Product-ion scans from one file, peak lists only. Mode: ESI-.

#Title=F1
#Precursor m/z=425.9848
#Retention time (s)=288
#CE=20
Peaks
275.9286[999];
276.9315[79]

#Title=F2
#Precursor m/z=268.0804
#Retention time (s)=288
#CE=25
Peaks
89.0241[259];
148.9094[45];
151.0374[61];
180.0638[164];
206.0431[999];
207.0465[60];
224.0537[529];
268.0799[72]

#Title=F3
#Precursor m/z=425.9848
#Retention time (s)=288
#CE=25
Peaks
275.9285[999];
276.9314[81]

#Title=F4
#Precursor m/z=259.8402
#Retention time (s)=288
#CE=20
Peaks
179.8826[999];
180.8826[122];
259.8392[194]

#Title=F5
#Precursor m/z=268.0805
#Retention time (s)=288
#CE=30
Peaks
89.0241[239];
148.9095[59];
151.0373[171];
178.0481[43];
180.0639[236];
206.0431[999];
206.0793[41];
207.0465[67];
224.0538[305]

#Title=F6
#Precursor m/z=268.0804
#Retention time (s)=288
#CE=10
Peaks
89.0240[169];
122.9750[10];
148.9092[12];
201.0373[16];
206.0430[140];
221.8422[20];
224.0536[197];
225.0566[11];
268.0799[999]

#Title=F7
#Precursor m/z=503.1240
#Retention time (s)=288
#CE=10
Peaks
96.9598[999];
503.1249[48]

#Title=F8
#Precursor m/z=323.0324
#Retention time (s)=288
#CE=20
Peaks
96.9603[999]

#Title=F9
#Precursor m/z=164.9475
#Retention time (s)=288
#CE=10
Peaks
96.9598[999];
164.9471[55]

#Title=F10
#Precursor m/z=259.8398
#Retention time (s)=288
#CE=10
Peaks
179.8822[361];
180.8821[39];
259.8388[999]

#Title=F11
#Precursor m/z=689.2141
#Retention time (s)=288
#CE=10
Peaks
89.0232[44];
100.0389[58];
101.0230[74];
112.9842[75];
113.0234[193];
119.0340[152];
220.0815[48];
468.1227[465];
469.1252[77];
689.2129[999]

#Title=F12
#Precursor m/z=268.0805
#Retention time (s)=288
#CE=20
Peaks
89.0241[245];
148.9095[62];
180.0639[100];
206.0432[999];
207.0466[61];
224.0537[742];
225.0571[47];
268.0801[346]

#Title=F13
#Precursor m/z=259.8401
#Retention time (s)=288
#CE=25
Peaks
118.9421[44];
179.8825[999];
180.8827[122];
259.8392[52]

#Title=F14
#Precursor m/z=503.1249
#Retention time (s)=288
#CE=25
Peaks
96.9607[999]

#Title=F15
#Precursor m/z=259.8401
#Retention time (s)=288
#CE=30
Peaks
118.9421[98];
179.8826[999];
180.8827[124]

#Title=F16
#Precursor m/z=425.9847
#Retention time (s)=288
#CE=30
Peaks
275.9286[999];
276.9315[84]

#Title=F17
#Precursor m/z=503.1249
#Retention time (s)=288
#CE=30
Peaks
96.9606[999]

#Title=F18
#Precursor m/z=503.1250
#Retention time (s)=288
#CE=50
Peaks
96.9606[999]

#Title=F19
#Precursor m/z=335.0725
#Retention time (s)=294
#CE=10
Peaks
145.0502[54];
167.0323[22];
244.9269[7];
266.9574[6];
315.0662[6];
318.1092[15];
335.0722[999]

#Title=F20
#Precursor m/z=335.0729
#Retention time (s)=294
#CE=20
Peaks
145.0505[999];
146.0539[43];
167.0324[934];
168.0357[42];
315.0666[44];
335.0729[783]

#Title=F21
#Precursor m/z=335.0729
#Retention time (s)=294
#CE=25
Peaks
145.0505[638];
167.0324[999];
168.0358[48];
335.0747[121]

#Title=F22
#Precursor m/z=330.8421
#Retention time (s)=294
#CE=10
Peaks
232.8740[8];
240.8742[28];
330.8411[999]

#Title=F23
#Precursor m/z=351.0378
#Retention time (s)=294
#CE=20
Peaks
145.0503[8];
167.0323[7];
278.9049[6];
351.0371[999]

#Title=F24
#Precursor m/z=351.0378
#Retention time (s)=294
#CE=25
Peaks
145.0503[11];
167.0322[17];
283.0498[12];
323.0421[18];
325.0578[18];
351.0371[999]

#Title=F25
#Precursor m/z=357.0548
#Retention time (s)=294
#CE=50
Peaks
101.0605[94];
141.0530[231];
156.8945[47];
167.0322[999];
168.0356[48]

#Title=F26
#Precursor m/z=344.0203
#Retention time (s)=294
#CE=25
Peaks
134.0369[37];
197.9617[62];
199.9774[687];
216.9801[131];
257.0481[45];
270.9908[618];
271.9952[57];
277.1442[97];
315.2536[35];
344.0196[999]

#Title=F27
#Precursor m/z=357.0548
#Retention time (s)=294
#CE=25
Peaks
167.0324[528];
199.9775[38];
357.0540[999]

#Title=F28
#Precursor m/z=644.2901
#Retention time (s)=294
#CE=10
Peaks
626.2781[36];
644.2886[999]

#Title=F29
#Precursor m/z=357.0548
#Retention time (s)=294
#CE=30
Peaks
167.0322[999];
357.0540[511]

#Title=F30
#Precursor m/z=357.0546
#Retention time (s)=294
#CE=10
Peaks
167.0331[7];
289.9726[29];
310.9829[7];
357.0539[999]

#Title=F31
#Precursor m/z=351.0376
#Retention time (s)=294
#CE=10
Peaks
351.0369[999]

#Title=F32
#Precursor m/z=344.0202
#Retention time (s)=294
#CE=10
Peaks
199.9776[5];
277.1441[46];
299.2084[7];
305.9174[7];
315.2533[12];
344.0195[999]

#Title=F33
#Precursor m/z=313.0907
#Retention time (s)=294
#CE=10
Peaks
145.0502[83];
167.0321[999];
168.0355[48];
313.0907[248]

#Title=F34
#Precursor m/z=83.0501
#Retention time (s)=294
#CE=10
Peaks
81.0343[740];
83.0500[999]

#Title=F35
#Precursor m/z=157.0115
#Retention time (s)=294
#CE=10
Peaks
89.0240[999];
157.0113[101]

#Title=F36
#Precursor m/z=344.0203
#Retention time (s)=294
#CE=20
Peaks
197.9621[9];
199.9774[152];
216.9802[43];
228.0085[14];
270.9908[150];
271.9951[12];
277.1443[86];
300.0298[16];
315.2535[19];
344.0195[999]

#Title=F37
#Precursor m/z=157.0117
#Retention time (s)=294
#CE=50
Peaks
57.9754[318];
83.9306[114];
87.0085[44];
89.0242[999];
99.9256[286];
139.8918[262]

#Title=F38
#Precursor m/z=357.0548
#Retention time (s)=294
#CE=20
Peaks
167.0322[139];
199.9774[20];
225.0878[8];
227.1397[6];
284.9420[10];
289.9727[19];
297.2430[10];
310.9830[7];
357.0540[999]

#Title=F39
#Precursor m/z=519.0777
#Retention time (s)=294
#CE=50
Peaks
167.0319[46];
201.0075[58];
283.0495[164];
323.0423[136];
325.0587[66];
351.0371[999];
352.0410[108]

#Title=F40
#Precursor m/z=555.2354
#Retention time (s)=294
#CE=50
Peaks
96.9607[999];
270.8292[41]

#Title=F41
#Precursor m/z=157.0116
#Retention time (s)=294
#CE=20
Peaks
89.0242[999]

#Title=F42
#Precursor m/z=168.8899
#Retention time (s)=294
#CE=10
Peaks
104.9279[6];
151.8870[11];
168.8895[999]

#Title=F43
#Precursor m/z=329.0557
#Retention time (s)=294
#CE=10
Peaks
145.0501[8];
183.0059[7];
199.9769[6];
261.9778[11];
329.0550[999]

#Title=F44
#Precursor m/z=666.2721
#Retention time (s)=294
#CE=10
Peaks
666.2707[999]

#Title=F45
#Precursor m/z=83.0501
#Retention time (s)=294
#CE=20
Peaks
81.0343[999];
83.0499[443]

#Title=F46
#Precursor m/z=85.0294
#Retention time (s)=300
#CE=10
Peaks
83.9306[98];
84.0085[6];
84.0278[9];
84.9308[18];
85.0041[187];
85.0292[999]

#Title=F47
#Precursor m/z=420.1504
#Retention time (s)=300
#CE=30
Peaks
206.0546[72];
260.1016[680];
265.1306[357];
283.1411[467];
287.1124[189];
305.1229[999];
306.1264[113];
402.1390[632];
403.1422[109];
420.1495[406]

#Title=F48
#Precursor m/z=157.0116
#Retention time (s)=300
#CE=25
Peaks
89.0242[999]

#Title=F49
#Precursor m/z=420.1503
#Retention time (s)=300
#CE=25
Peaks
260.1015[163];
265.1305[105];
283.1410[327];
284.1439[43];
287.1125[70];
305.1229[663];
306.1262[75];
402.1390[697];
403.1424[131];
420.1495[999]

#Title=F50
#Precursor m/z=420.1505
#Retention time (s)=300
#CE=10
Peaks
352.8529[10];
402.1388[7];
420.1496[999]

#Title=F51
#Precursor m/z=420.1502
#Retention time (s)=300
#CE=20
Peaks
260.1016[14];
283.1410[78];
284.1434[11];
305.1228[124];
306.1257[13];
402.1389[256];
403.1422[45];
420.1494[999]

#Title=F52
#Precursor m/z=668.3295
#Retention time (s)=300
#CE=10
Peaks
96.9598[393];
668.3279[999]

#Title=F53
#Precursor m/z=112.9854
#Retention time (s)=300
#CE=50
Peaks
68.9956[999]

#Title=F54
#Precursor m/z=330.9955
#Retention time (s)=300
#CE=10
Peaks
194.9235[55];
218.9813[188];
263.0077[999];
264.0112[54];
330.9952[103]

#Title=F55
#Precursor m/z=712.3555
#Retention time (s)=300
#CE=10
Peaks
96.9599[224];
178.2323[38];
614.7057[18];
712.3537[999]

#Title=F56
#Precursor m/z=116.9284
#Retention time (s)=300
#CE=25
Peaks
71.0500[148];
79.9571[29];
99.9255[400];
116.9282[999]

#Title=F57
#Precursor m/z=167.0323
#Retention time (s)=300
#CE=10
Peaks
101.0604[17];
138.9289[7];
141.0529[43];
167.0321[999]

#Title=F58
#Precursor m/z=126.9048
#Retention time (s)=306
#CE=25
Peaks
83.9305[8];
126.9047[999]

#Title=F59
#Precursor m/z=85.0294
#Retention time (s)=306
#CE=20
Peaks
57.9931[10];
85.0293[999]

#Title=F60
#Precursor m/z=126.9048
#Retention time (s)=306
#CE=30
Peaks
83.9306[10];
126.9047[999]

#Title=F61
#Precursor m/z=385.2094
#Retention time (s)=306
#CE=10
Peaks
339.2030[999];
340.2065[135];
385.2084[460]

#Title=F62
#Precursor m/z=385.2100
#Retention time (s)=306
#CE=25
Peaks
339.2037[999];
340.2072[141]

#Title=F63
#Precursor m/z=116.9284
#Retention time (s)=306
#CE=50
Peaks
99.9255[999]

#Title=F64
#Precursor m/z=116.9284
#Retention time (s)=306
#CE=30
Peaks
71.0500[128];
79.9571[55];
99.9255[990];
116.9282[999]

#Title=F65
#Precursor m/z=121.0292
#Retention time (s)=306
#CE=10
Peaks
61.9878[23];
76.9488[5];
121.0291[999]

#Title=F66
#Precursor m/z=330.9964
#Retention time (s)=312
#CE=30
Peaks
89.0247[364];
104.9290[119];
172.9768[824];
190.9873[356];
214.9875[205];
217.0030[317];
218.9823[367];
232.9977[164];
235.0135[412];
263.0083[999]

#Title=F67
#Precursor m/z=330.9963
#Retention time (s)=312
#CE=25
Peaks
89.0246[82];
104.9290[49];
148.9186[46];
172.9768[207];
190.9872[98];
217.0029[101];
218.9821[294];
235.0133[148];
263.0083[999];
264.0115[57]

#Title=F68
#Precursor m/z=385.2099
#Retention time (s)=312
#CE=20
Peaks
339.2036[999];
340.2072[139]

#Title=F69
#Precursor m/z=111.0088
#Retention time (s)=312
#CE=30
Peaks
66.0346[95];
67.0189[779];
68.0138[66];
85.0291[119];
111.0086[999]

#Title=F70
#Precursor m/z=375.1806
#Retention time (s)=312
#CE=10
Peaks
302.8486[9];
339.2034[8];
375.1796[999]

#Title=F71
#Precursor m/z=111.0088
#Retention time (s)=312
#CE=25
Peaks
67.0189[481];
68.0139[34];
85.0290[73];
111.0086[999]

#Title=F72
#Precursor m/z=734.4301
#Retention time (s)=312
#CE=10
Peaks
688.4233[999];
689.4261[232];
734.4284[236]

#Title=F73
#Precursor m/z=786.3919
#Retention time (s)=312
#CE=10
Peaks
96.9598[223];
786.3903[999]

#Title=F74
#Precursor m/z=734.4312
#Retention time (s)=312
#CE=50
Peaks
83.0512[999];
86.0257[456];
168.1150[181];
169.0991[501];
170.0830[135];
186.1257[151];
187.1096[405];
212.1411[197];
230.1518[712];
339.2042[157]

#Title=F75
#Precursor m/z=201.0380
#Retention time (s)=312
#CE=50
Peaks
89.0242[999];
99.9254[69]

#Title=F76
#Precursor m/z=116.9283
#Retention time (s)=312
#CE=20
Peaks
71.0500[35];
99.9256[106];
116.9283[999]

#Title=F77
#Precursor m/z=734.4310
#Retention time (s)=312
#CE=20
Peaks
688.4245[999];
689.4275[249]

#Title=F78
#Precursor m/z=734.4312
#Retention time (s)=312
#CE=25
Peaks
517.3357[49];
627.3727[48];
688.4245[999];
689.4275[252]

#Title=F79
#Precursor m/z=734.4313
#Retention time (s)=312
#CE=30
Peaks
340.1884[154];
347.2301[55];
357.2150[53];
457.2668[168];
517.3355[217];
614.3877[135];
627.3721[138];
670.4144[69];
688.4246[999];
689.4277[259]

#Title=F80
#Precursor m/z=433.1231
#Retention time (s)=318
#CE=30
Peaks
101.0241[72];
112.9850[52];
152.9954[86];
203.0822[999];
204.0858[69];
225.0642[505];
226.0676[40];
235.0852[105];
297.0854[185]

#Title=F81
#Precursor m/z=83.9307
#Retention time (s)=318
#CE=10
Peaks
55.0185[5];
81.0341[9];
83.9305[999]

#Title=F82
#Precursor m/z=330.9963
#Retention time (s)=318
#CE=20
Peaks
172.9767[45];
218.9822[260];
263.0083[999];
264.0115[47];
286.9150[43]

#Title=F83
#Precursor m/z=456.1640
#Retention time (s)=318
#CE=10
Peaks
242.9431[27];
277.0825[564];
278.0860[53];
320.8858[65];
320.9072[33];
456.1631[999]

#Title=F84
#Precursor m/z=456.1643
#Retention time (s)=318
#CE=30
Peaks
148.0403[95];
174.9560[90];
233.0930[99];
259.0724[57];
277.0828[999];
278.0864[117]

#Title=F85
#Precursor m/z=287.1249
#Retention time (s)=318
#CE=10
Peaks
175.0242[6];
218.8658[14];
240.8741[6];
240.9273[10];
243.1341[10];
260.9359[6];
287.1242[999]

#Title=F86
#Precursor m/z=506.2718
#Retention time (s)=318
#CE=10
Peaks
506.2707[999]

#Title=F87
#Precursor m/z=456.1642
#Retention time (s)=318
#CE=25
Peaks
174.9560[48];
277.0828[999];
278.0863[108]

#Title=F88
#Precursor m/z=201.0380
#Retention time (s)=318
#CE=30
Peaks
89.0243[999];
172.8856[43]

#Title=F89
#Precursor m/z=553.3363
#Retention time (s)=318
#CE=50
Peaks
83.0509[309];
151.0883[107];
169.0991[66];
194.1304[302];
195.1146[69];
212.1409[999];
213.1447[60];
230.1516[68];
322.1775[234];
382.2463[372]

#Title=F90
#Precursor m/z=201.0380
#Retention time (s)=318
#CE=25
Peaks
89.0242[999]

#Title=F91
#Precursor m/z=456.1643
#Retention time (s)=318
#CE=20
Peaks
277.0828[999];
278.0864[111];
456.1635[56]

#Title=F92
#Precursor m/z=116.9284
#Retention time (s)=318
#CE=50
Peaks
99.9255[999];
116.9283[42]

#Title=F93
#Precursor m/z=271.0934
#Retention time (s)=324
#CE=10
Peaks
89.0237[8];
94.9244[10];
125.0350[11];
183.8882[8];
203.0041[13];
203.0819[14];
224.9381[18];
225.0636[7];
239.0665[16];
271.0930[999]

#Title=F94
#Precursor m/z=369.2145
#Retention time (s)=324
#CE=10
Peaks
238.1191[14];
369.2138[999]

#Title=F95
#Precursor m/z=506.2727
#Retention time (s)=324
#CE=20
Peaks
414.2253[28];
432.2353[35];
506.2715[999]

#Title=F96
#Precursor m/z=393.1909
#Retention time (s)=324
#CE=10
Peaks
357.2139[12];
393.1900[999]

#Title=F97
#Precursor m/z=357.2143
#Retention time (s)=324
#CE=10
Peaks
339.2032[35];
357.2135[999]

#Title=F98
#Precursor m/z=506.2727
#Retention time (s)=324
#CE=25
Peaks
304.1875[11];
414.2244[114];
415.2278[23];
432.2351[194];
433.2381[39];
506.2717[999]

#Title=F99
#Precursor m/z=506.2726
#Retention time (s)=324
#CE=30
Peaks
304.1880[51];
396.2138[37];
414.2246[363];
415.2283[70];
432.2351[806];
433.2387[135];
506.2716[999]

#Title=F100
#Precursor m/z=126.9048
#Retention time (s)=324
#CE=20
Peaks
83.0498[6];
83.9306[9];
126.9047[999]

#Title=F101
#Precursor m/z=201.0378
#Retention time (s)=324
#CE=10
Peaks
89.0240[999];
110.9695[72];
201.0375[778]

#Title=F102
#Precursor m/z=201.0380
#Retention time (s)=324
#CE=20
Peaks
89.0242[999]

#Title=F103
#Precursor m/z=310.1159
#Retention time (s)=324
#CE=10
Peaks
174.9558[66];
178.0730[8];
242.9432[45];
310.1152[999]

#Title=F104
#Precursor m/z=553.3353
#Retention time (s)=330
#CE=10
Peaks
178.2333[10];
462.8657[28];
553.3341[999]

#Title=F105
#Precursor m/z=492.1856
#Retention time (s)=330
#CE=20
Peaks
113.0241[82];
175.0242[43];
424.1972[999];
425.2005[171];
446.1795[57];
492.1845[48]

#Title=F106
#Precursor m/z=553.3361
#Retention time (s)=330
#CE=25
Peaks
322.1774[5];
372.8716[34];
553.3351[999]

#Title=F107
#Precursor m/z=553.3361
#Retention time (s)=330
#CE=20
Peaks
372.8714[29];
553.3349[999]

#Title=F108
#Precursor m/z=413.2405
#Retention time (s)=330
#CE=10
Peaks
412.7604[5];
412.8622[22];
413.2397[999]

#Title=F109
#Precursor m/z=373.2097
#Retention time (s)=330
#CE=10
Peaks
304.9141[93];
305.9966[8];
343.1983[6];
373.2089[999]

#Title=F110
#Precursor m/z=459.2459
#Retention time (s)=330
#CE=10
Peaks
413.2397[999];
414.2433[163];
459.2450[146]

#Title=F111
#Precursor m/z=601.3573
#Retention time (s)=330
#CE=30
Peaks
186.9295[7];
187.1093[46];
297.1458[90];
357.2144[9];
413.2408[8];
601.3563[999]

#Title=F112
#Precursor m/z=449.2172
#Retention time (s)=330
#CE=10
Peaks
358.8604[24];
413.2402[14];
449.2163[999]

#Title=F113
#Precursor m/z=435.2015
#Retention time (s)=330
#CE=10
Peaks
304.9126[14];
344.8511[5];
344.8723[24];
399.2234[17];
435.2008[999]

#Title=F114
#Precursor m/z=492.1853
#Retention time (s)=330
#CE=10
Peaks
424.1970[467];
425.2006[71];
446.1787[31];
492.1842[999]

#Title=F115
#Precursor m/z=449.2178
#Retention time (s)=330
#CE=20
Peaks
152.9958[16];
286.8772[48];
413.2404[371];
414.2436[69];
449.2169[999]

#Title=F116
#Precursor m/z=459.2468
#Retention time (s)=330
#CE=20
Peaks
413.2404[999];
414.2439[167]

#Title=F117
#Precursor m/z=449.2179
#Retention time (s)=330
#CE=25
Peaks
152.9957[51];
286.8775[97];
413.2405[999];
414.2434[175];
449.2169[738]

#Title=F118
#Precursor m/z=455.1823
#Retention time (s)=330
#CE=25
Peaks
96.9606[999];
410.1257[43]

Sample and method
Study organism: Homo sapiens
Data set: Recurrent unidentified spectra of human plasma (consensus spectra)
